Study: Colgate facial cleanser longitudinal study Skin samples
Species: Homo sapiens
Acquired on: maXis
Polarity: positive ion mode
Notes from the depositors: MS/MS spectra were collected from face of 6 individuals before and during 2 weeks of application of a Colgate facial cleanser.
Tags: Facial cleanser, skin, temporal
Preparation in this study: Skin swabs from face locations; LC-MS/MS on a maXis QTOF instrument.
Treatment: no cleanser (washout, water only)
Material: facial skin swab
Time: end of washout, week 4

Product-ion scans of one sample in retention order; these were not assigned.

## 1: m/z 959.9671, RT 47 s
157.083	147
276.977	166
335.913	216
337.098	138
402.050	166
483.013	182
713.938	182
792.985	154
957.989	1000
959.968	831

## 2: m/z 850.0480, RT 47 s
247.938	51
339.938	73
563.979	71
635.972	63
675.972	112
676.985	59
693.988	63
808.001	1000
808.999	225
850.044	379

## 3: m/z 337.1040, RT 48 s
164.107	72
209.197	132
251.157	37
271.102	115
279.227	68
321.155	91
337.100	1000

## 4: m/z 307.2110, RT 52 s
108.071	116
117.088	116
155.019	114
159.096	146
175.067	149
175.084	108
205.121	140
259.141	114
290.095	110
307.212	1000

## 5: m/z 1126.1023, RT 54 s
188.070	491
189.070	121
203.053	69
204.057	75
205.097	1000
206.098	198
922.009	612
923.017	65
924.032	60
981.777	59

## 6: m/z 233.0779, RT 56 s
97.026	215
129.058	188
169.993	175
188.089	183
190.964	170
208.981	183
215.086	220
215.199	151
217.145	215
233.081	1000

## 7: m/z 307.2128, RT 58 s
106.051	263
122.079	226
171.015	267
173.025	257
180.940	270
226.997	247
239.112	307
245.090	274
288.145	267
307.209	1000

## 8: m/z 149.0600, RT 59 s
84.959	126
86.939	92
88.040	199
130.050	170
149.062	1000

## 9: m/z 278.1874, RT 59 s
104.052	436
127.073	376
136.075	391
167.031	414
179.147	534
187.107	436
194.988	414
203.021	1000
237.062	376
259.203	391

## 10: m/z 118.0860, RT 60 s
117.053	111
117.077	91
118.086	1000
118.124	629

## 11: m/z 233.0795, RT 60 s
86.095	61
131.974	76
155.070	86
190.980	52
199.094	61
216.133	54
217.106	80
217.145	55
231.088	56
233.077	1000

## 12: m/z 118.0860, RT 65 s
118.083	1000
118.122	113
